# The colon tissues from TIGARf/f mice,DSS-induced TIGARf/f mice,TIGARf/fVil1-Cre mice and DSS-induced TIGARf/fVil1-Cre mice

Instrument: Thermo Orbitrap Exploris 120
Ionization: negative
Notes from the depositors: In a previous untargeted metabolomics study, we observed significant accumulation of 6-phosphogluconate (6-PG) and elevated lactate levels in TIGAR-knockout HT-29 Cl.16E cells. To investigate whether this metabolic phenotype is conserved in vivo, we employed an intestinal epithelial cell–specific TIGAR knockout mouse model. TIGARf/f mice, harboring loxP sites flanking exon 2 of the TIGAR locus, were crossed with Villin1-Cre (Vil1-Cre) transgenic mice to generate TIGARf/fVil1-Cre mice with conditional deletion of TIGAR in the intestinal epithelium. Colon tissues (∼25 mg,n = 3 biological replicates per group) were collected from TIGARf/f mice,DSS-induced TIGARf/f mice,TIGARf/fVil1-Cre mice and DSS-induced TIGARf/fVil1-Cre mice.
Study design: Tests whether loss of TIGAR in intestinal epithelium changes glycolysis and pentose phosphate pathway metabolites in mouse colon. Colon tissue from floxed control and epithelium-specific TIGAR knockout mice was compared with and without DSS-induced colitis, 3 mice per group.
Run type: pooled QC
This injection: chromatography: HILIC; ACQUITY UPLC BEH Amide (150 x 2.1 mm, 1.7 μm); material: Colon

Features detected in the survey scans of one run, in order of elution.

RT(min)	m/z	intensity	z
3.90	138.5883	1.5e5	-
3.90	568.3963	1.4e5	-
3.90	696.3584	1.4e5	-
3.90	407.2795	1.3e5	-
3.90	474.0751	1.3e5	-
3.90	729.4679	1.2e5	-
3.90	756.4858	1.2e5	1
3.90	84.0091	1.2e5	-
3.90	442.2919	1.1e5	-
3.90	115.9990	1.1e5	-
3.90	101.9809	9.9e4	-
3.90	211.9292	4.7e5	-
3.90	566.3832	4.4e5	1
3.90	612.3054	2.6e5	1
3.90	470.3233	2.2e5	-
3.90	718.3519	2.0e5	-
3.90	80.0016	1.7e5	-
3.90	243.0180	1.5e5	-
3.90	485.0920	1.3e5	-
3.90	136.0265	1.3e5	-
3.90	269.1395	1.3e5	-
3.90	730.3072	1.2e5	1
3.90	794.3375	1.1e5	-
3.90	450.2987	1.1e5	-
3.91	513.3112	3.7e5	1
3.91	160.0377	2.6e5	-
3.91	754.4719	1.8e5	-
3.91	615.2797	1.4e5	-
3.91	727.4533	1.3e5	-
3.91	118.0159	1.3e5	-
3.91	133.0268	1.1e5	-
3.91	119.0237	1.0e5	-
3.92	500.2781	5.0e5	1
3.92	460.2828	2.6e5	-
3.93	540.3668	8.6e5	1
3.93	171.8309	2.3e5	-
3.93	518.2861	1.3e5	-
3.93	191.8581	1.3e5	-
3.94	245.8948	9.2e5	-
3.94	478.2937	5.5e5	1
3.94	271.2278	1.3e5	-
3.94	166.0180	1.0e5	-
3.95	218.8766	3.0e5	-
3.95	171.8852	3.0e5	-
3.96	209.9491	1.1e6	1
3.96	216.8804	5.2e5	-
3.96	209.0456	3.9e5	-
3.96	216.7806	3.7e5	-
3.96	217.8782	2.5e5	-
3.96	189.8617	1.7e5	-
3.96	244.8971	1.4e5	-
3.96	170.8426	1.2e5	-
3.96	509.2997	1.1e5	-
3.97	123.9021	2.9e5	-
3.97	218.7784	1.7e5	-
3.97	247.8923	1.3e5	-
3.97	173.8821	1.1e5	-
3.97	219.8754	1.0e5	-
3.98	452.2780	6.4e5	1
3.98	526.2927	1.7e5	1
3.98	506.3254	1.2e5	1
3.99	883.5333	1.7e5	1
3.99	504.3097	1.6e5	1
4.00	885.5491	3.1e5	1
4.01	93.0207	8.4e5	-
4.01	502.2950	3.2e5	1
4.01	741.1459	2.1e5	1
4.01	212.7858	1.9e5	-
4.01	562.3128	1.6e5	-
4.01	192.8807	1.5e5	-
4.01	117.0208	1.3e5	-
4.01	582.2814	1.2e5	-
4.02	370.0689	4.0e5	2
4.02	857.5183	2.7e5	1
4.02	145.0268	2.1e5	-
4.02	80.0016	1.7e5	-
4.03	560.2971	1.2e5	-
4.04	466.2938	2.2e5	-
4.04	466.3297	1.5e5	-
4.04	859.5331	1.4e5	1
4.05	476.2780	6.3e5	1
4.05	93.0212	2.6e5	-
4.06	464.3144	3.3e5	1
4.06	598.3725	2.7e5	1
4.06	192.0667	9.8e4	-
4.07	93.0206	8.1e5	-
4.07	534.2815	2.1e5	1
4.07	222.9522	1.6e5	-
4.07	144.0316	1.3e5	-
4.07	118.0159	1.1e5	-
4.07	537.2552	1.0e5	-
4.08	169.8341	8.7e5	-
4.08	167.8371	6.6e5	-
4.08	214.7832	3.9e5	-
4.08	586.3362	1.6e5	1
4.08	146.0346	1.5e5	-
4.08	83.0251	1.3e5	-
4.09	450.2623	4.6e5	1
4.09	170.8425	1.1e5	-
4.10	939.6416	7.8e5	1
4.10	963.6860	7.1e5	1
4.10	369.2276	6.0e5	1
4.10	966.6595	5.3e5	1
4.10	438.2987	4.7e5	1
4.11	145.0268	2.3e5	-
4.11	160.0377	2.1e5	-
4.11	80.0016	1.6e5	-
4.11	170.8231	1.1e5	-
4.11	133.0268	1.0e5	-
4.13	570.3413	3.2e5	1
4.15	219.9775	3.3e5	-
4.15	71.0139	2.4e5	-
4.16	119.9470	3.7e5	-
4.16	123.9021	2.5e5	-
4.16	115.0150	1.1e5	-
4.16	158.0207	1.0e5	-
4.17	99.0087	1.3e5	-
4.17	302.9100	1.0e5	-
4.18	167.0462	7.8e5	1
4.18	407.2799	4.3e5	1
4.18	467.3012	1.7e5	-
4.19	93.0207	7.5e5	-
4.19	116.9285	2.6e5	-
4.19	121.9441	1.6e5	-
4.19	383.0938	9.8e4	-
4.20	119.9470	4.3e5	-
4.20	114.0309	2.2e5	-
4.20	97.0044	2.2e5	-
4.20	242.0144	1.6e5	-
4.20	80.0016	1.5e5	-
4.20	214.9955	1.1e5	-
4.20	239.0399	1.0e5	-
4.21	87.0087	7.6e5	1
4.21	99.0087	1.8e5	-
4.21	117.0193	1.4e5	-
4.23	496.3044	1.4e5	-
4.24	168.8448	1.0e5	-
4.25	80.0016	1.5e5	-
4.25	186.1136	1.5e5	-
4.25	158.0823	1.1e5	-
4.26	119.9470	4.1e5	-
4.27	245.9868	3.8e5	-
4.27	456.9950	1.2e5	-
4.28	89.0244	6.6e5	-
4.28	407.2799	4.8e5	1
4.29	374.9917	3.4e5	1
4.30	99.0087	1.5e5	-
4.31	274.0484	3.8e5	-
4.31	123.9021	2.6e5	-
4.32	549.1038	7.1e5	1
4.32	122.9758	4.9e5	-
4.32	119.9470	4.5e5	-
4.32	198.8534	2.0e5	-
4.32	170.8426	1.5e5	-
4.33	115.0401	2.7e5	-
4.33	195.9334	1.2e5	-
4.34	201.8478	6.8e5	-
4.34	87.0088	5.9e5	-
4.34	178.0180	1.6e5	-
4.34	218.9222	1.1e5	-
4.35	223.0823	6.2e5	1
4.35	163.0612	6.1e5	-
4.35	199.0379	2.9e5	-
4.35	99.0088	2.0e5	-
4.35	201.0344	1.3e5	-
4.37	170.8251	1.4e5	-
4.38	190.0543	1.2e5	-
4.39	117.0558	3.2e5	-
4.39	145.0268	2.0e5	-
4.39	80.0016	1.6e5	-
4.39	200.8503	1.5e5	-
4.39	118.0160	1.3e5	-
4.39	293.0626	1.1e5	-
4.40	89.0244	3.1e5	-
4.40	106.0411	2.0e5	-
4.40	143.9915	1.9e5	-
4.41	116.9725	1.6e5	-
4.41	223.0203	1.4e5	-
4.41	172.8405	1.1e5	-
4.42	119.9470	4.8e5	-
4.42	305.0231	1.3e5	-
4.43	170.8233	1.4e5	-
4.43	203.8446	1.2e5	-
4.45	246.0885	2.7e5	-
4.45	124.9914	1.9e5	-
4.45	87.0088	7.0e5	-
4.45	116.9286	2.7e5	-
4.45	381.0088	2.0e5	-
4.46	223.7983	1.5e5	-
4.46	463.0119	1.2e5	-
4.46	221.8005	1.1e5	-
4.46	178.8153	1.1e5	-
4.47	123.9021	3.5e5	-
4.47	172.8208	1.3e5	-
4.48	125.9002	1.7e5	-
4.49	192.8563	6.1e5	-
4.49	249.9704	1.7e5	-
4.50	190.8593	9.5e5	-
4.50	236.9797	9.3e5	-
4.50	263.8894	8.2e5	-
